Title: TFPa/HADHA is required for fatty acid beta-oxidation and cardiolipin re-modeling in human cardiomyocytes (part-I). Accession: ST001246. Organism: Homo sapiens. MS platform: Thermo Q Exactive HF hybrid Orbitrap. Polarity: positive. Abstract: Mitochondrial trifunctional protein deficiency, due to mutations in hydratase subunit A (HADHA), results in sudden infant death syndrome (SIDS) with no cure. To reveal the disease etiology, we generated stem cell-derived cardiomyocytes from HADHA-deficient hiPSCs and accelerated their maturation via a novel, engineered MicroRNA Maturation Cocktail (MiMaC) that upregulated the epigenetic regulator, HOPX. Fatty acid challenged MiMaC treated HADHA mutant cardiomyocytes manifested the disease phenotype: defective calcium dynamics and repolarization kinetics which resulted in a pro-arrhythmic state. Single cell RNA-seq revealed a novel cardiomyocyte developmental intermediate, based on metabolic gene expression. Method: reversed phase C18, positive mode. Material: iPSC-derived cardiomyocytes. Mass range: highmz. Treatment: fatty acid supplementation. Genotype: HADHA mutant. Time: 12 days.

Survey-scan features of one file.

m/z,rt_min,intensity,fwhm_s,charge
1318.6660,2.46,2.4e6,2,1
1290.6361,2.46,1.7e6,2,1
1295.5902,2.46,1.3e6,2,1
1213.6852,3.94,7.8e5,3,1
1265.7354,4.25,1.8e6,3,1
1718.0601,4.27,1.7e6,3,1
1740.0414,4.27,1.7e6,3,1
1508.0694,4.29,2.4e6,3,1
1458.0534,4.29,2.2e6,3,1
1744.0712,4.32,8.5e5,4,1
1792.0720,4.34,2.9e6,4,1
1770.0909,4.35,5.2e6,3,1
1720.0749,4.35,1.2e6,3,1
1787.1206,4.35,8.4e5,3,1
1227.7578,4.36,8.8e6,3,1
1615.0792,4.36,1.1e6,3,1
1553.0783,4.36,1.0e6,2,1
1529.0780,4.36,7.8e5,3,1
1511.0892,4.38,2.8e6,6,-
1460.0694,4.38,1.9e6,6,1
1249.7399,4.38,1.4e7,4,1
1510.0858,4.39,2.9e6,7,-
1560.1017,4.39,2.0e6,5,1
1486.0859,4.44,1.3e6,5,1
1536.1024,4.48,3.4e6,3,1
1562.1179,4.48,3.2e6,3,1
1586.1178,4.48,2.9e6,3,1
1612.1361,4.48,2.0e6,3,1
1512.0964,4.48,1.5e6,10,1
1588.1328,4.55,1.0e6,4,-
1203.7351,4.56,2.2e6,3,1
1565.1375,4.56,1.2e6,3,1
1589.1373,4.56,8.9e5,4,-
1505.0787,4.59,7.8e5,3,1
1500.0966,4.60,2.7e6,2,1
1478.1143,4.60,2.4e6,3,1
1455.0880,4.60,2.1e6,5,1
1462.0675,4.60,1.7e6,2,1
1421.1036,4.60,1.4e6,3,1
1471.1210,4.60,1.1e6,2,1
1484.1254,4.60,1.0e6,5,-
1467.0949,4.61,1.4e6,4,-
1406.1436,4.62,2.6e8,4,1
1433.1046,4.62,5.9e7,5,1
1486.0800,4.62,3.7e6,4,1
1535.1540,4.62,2.9e6,5,1
1417.1333,4.62,1.7e6,4,2
1431.1308,4.62,1.6e6,5,1
1406.3490,4.62,1.6e6,4,1
1757.4250,4.62,1.4e6,3,2
1405.9377,4.62,1.3e6,4,1
1463.1430,4.62,1.3e6,3,-
1780.9120,4.62,1.0e6,5,1
1469.1010,4.62,9.5e5,4,-
1407.3079,4.62,8.9e5,4,-
1406.9816,4.62,8.5e5,4,1
1433.6020,4.62,8.4e5,4,-
1784.4061,4.62,8.0e5,3,1
1768.4176,4.62,7.3e5,4,2
1431.6166,4.64,7.7e5,4,2
1428.1236,4.65,9.6e6,5,1
1447.1209,4.65,2.1e6,4,1
1428.6255,4.65,1.9e6,5,1
1779.9104,4.65,1.1e6,5,2
1459.1208,4.66,3.7e7,5,1
1485.1380,4.66,8.9e6,3,1
1453.1326,4.66,3.0e6,3,1
1591.1434,4.66,8.9e5,5,1
1493.1398,4.66,7.3e5,3,1
1509.1384,4.66,4.5e6,3,1
1481.1014,4.66,2.2e6,3,-
1507.1175,4.66,1.2e6,4,1
1468.1253,4.66,1.0e6,2,1
1506.1120,4.66,7.6e5,4,-
1409.1059,4.69,1.2e7,3,1
1538.1146,4.69,5.2e6,4,1
1562.1155,4.69,3.7e6,3,1
1588.1335,4.69,1.6e6,3,1
1431.0866,4.69,1.3e6,2,1
1536.0852,4.69,1.1e6,3,1
1457.0997,4.69,1.0e6,5,1
1546.1136,4.69,7.4e5,4,1
1612.1237,4.69,7.3e5,5,1
1462.0846,4.70,4.2e7,3,1
1512.0990,4.70,2.0e7,3,1
1488.0997,4.70,1.7e7,3,1
1434.0482,4.70,5.3e6,3,1
1470.0868,4.70,2.6e6,3,1
1484.0623,4.70,2.4e6,2,-
1485.0476,4.70,1.9e6,2,1
1534.0794,4.70,1.2e6,3,-
1510.0667,4.70,1.1e6,2,1
1520.0954,4.70,8.6e5,4,1
1593.0943,4.71,2.2e6,3,1
1619.1094,4.71,1.6e6,3,1
1518.0628,4.71,8.2e5,3,1
1447.0670,4.71,7.4e5,3,-
1412.0704,4.71,1.4e8,3,1
1435.1269,4.71,5.4e6,3,1
1496.1057,4.71,2.4e6,3,1
1543.0781,4.71,2.1e6,3,1
1413.1641,4.71,1.4e6,4,1
1482.1110,4.72,2.4e6,3,1
1772.1054,4.74,8.0e5,3,1
1673.0859,4.75,5.5e6,2,1
1696.0717,4.75,2.6e6,2,1
1649.0856,4.75,2.0e6,3,1
1438.0847,4.76,1.0e7,2,1
1573.0519,4.76,1.0e6,2,1
1672.0787,4.76,9.4e5,2,-
1723.1009,4.76,3.0e6,3,1
1746.0881,4.76,2.0e6,2,1
1508.1270,4.76,1.4e6,2,1
1461.1417,4.76,1.1e6,2,-
1796.1009,4.78,2.1e6,3,1
1569.0925,4.78,7.4e5,3,1
1727.1196,4.79,8.5e5,5,1
1774.1208,4.81,3.7e7,3,1
1619.1084,4.81,1.3e7,5,1
1791.1457,4.81,5.4e6,3,1
1649.0829,4.81,5.3e6,3,1
1750.1197,4.81,4.0e6,3,1
1800.1302,4.82,7.4e5,3,1
1669.1244,4.84,4.3e7,4,1
1563.8894,4.84,1.6e6,3,-
1691.0989,4.84,1.1e6,4,1
1564.1315,4.85,4.6e8,4,1
1487.1523,4.85,1.1e7,4,1
1695.1376,4.85,3.2e6,3,1
1564.8921,4.85,2.6e6,2,1
1514.8884,4.85,1.2e6,3,-
1565.9419,4.85,9.9e5,2,-
1609.0631,4.85,7.6e5,3,1
1514.1152,4.86,2.5e8,4,1
1645.1246,4.86,5.3e6,4,1
1504.0719,4.86,4.6e6,3,1
1437.1340,4.86,3.1e6,3,1
1496.0751,4.86,2.6e6,3,1
1515.2909,4.86,2.5e6,3,-
1564.3683,4.86,2.4e6,3,1
1514.3381,4.86,1.9e6,3,1
1586.1080,4.86,1.7e6,3,1
1494.0639,4.86,1.7e6,4,1
1590.1457,4.87,7.7e7,3,1
1464.0987,4.87,5.3e7,3,1
1595.1034,4.87,1.1e7,2,-
1531.0920,4.87,7.3e6,3,1
1544.0848,4.87,7.2e6,3,1
1481.0753,4.87,4.4e6,4,1
1530.0873,4.87,4.2e6,3,-
1480.0717,4.87,2.6e6,4,-
1454.0541,4.87,2.2e6,2,1
1699.0975,4.87,1.7e6,2,1
1536.0930,4.87,1.3e6,3,-
1675.0946,4.87,1.2e6,4,1
1513.1593,4.87,1.2e6,1,-
1591.2565,4.87,9.5e5,2,-
1463.1526,4.87,8.8e5,4,-
1594.1046,4.88,5.5e6,2,-
1574.0676,4.88,9.7e5,2,1
1540.1306,4.89,1.1e8,5,1
1624.0697,4.89,1.9e6,3,1
1561.0613,4.89,1.7e6,3,1
1540.3556,4.89,9.9e5,3,1
1563.1033,4.89,8.0e5,6,-
1490.1153,4.90,8.6e7,3,1
1616.1615,4.90,7.3e7,3,1
1621.1209,4.90,9.4e6,5,1
1557.1096,4.90,5.0e6,4,1
1573.1088,4.90,3.1e6,10,-
1556.0999,4.90,2.1e6,5,-
1523.0923,4.90,2.0e6,5,-
1566.3817,4.90,1.7e6,3,1
1601.0705,4.90,1.5e6,4,1
1529.1369,4.90,9.0e5,5,-
1962.4018,4.91,8.5e5,3,-
1525.1776,4.92,9.8e5,3,-
1566.1467,4.93,2.4e8,4,1
1570.1042,4.93,1.0e7,5,1
1596.1173,4.93,1.0e7,4,1
1647.1374,4.93,4.0e6,4,1
1588.1332,4.93,1.8e6,4,1
1566.9099,4.93,1.5e6,2,-
1516.1320,4.94,4.0e8,4,1
1506.0902,4.94,6.0e6,4,1
1546.0976,4.94,6.0e6,8,1
1521.0891,4.94,3.5e6,6,1
1475.1506,4.94,3.3e6,3,1
1642.1778,4.94,2.5e6,4,1
1516.9054,4.94,2.4e6,3,1
1516.3616,4.94,2.4e6,4,1
1516.9513,4.94,2.2e6,3,1
1448.0754,4.94,1.9e6,4,-
1949.8862,4.94,7.5e5,4,1
1517.4284,4.94,7.3e5,4,-
1538.1133,4.94,3.9e6,3,1
1255.7881,4.95,7.0e6,4,1
1542.1459,4.97,8.5e7,4,1
1277.7694,4.97,9.6e5,3,1
1555.1492,4.97,8.7e5,7,-
